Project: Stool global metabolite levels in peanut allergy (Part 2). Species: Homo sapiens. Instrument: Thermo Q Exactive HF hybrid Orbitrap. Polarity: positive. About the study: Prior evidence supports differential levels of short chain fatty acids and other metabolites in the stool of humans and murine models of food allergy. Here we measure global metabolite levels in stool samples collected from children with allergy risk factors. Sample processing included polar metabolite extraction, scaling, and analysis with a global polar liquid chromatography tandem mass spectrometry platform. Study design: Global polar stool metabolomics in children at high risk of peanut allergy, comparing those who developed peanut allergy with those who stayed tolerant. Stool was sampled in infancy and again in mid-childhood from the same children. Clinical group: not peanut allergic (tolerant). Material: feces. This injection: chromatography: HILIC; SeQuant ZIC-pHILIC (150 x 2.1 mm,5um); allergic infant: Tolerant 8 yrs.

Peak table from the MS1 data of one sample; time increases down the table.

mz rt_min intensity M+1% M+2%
69.046 0.16 3.1e5 - -
171.149 0.18 5.3e5 - -
151.097 0.18 1.6e5 - -
168.123 0.18 1.5e5 - -
123.056 0.27 1.5e5 - -
128.071 0.27 1.4e5 5 -
338.343 0.64 1.1e5 - -
338.340 0.73 1.2e5 - -
234.077 0.91 1.0e5 - -
338.341 1.04 1.5e5 - -
146.981 1.13 5.5e5 - -
90.056 1.40 1.5e5 - -
213.099 1.63 1.0e5 - -
338.342 1.68 1.6e5 - -
168.946 1.74 6.0e5 - -
81.054 1.92 2.3e5 - -
163.133 2.01 3.1e5 - -
139.018 2.08 2.1e5 - -
164.067 2.39 1.6e5 - -
105.043 2.44 1.1e5 - -
72.082 2.50 6.1e5 - -
152.128 2.50 3.0e5 - -
338.342 2.53 1.7e5 - -
234.077 2.55 3.2e5 3 3
369.352 2.68 1.4e5 23 -
129.055 2.76 1.9e5 - -
634.539 2.76 1.6e5 32 -
236.184 2.76 1.6e5 - -
101.060 2.79 3.8e5 - -
321.240 2.79 3.7e5 20 -
165.091 2.79 3.4e5 - -
253.253 2.79 2.6e5 24 -
366.374 2.79 2.4e5 31 -
362.342 2.79 2.0e5 22 -
460.325 2.79 1.5e5 - -
364.359 2.79 1.4e5 20 -
71.085 2.79 1.0e5 - -
634.544 2.79 1.0e5 50 -
312.327 2.82 4.7e5 - -
354.338 2.82 2.7e5 - -
354.335 2.82 2.6e5 - -
366.372 2.82 2.6e5 29 -
300.199 2.82 2.5e5 27 -
301.274 2.82 2.2e5 - -
460.329 2.82 2.0e5 - -
427.355 2.82 1.8e5 - -
310.311 2.82 1.8e5 - -
429.375 2.82 1.8e5 32 -
413.376 2.82 1.6e5 - -
429.371 2.82 1.5e5 40 -
452.320 2.82 1.3e5 - -
556.530 2.82 1.2e5 - -
431.350 2.82 1.2e5 - -
463.381 2.82 1.2e5 - -
297.278 2.82 1.1e5 - -
352.322 2.82 1.1e5 - -
347.248 2.82 1.0e5 - -
385.348 2.85 3.1e5 39 -
265.253 2.85 2.7e5 - -
263.237 2.85 2.2e5 - -
339.344 2.85 2.1e5 - -
282.279 2.85 1.7e5 - -
282.250 2.85 1.5e5 - -
285.298 2.85 1.5e5 - -
316.386 2.85 1.2e5 - -
297.280 2.85 1.2e5 - -
313.275 2.85 1.1e5 - -
364.356 2.85 1.0e5 27 -
411.364 2.85 1.0e5 - -
279.159 2.85 1.0e5 - -
300.343 2.88 3.5e5 - -
300.338 2.88 1.5e5 - -
329.323 2.88 1.4e5 - -
570.545 2.88 1.1e5 - -
445.367 2.88 1.1e5 - -
452.324 2.88 1.1e5 - -
319.226 2.88 1.0e5 - -
393.287 2.91 5.2e5 18 -
293.212 2.91 5.0e5 17 -
385.345 2.91 2.9e5 - -
305.212 2.91 2.8e5 26 -
547.331 2.91 2.1e5 - -
312.254 2.91 2.0e5 - -
324.289 2.91 2.0e5 - -
282.280 2.91 1.8e5 - -
539.223 2.91 1.7e5 45 -
308.295 2.91 1.5e5 - -
427.359 2.91 1.5e5 - -
303.232 2.91 1.5e5 - -
498.382 2.91 1.4e5 - -
439.213 2.91 1.2e5 - -
253.216 2.91 1.2e5 - -
305.249 2.91 1.2e5 - -
463.376 2.91 1.0e5 - -
91.055 2.91 9.9e4 - -
328.249 2.95 5.0e5 23 -
393.284 2.95 4.4e5 21 -
259.191 2.95 4.1e5 16 -
311.222 2.95 4.1e5 - -
277.216 2.95 3.4e5 23 -
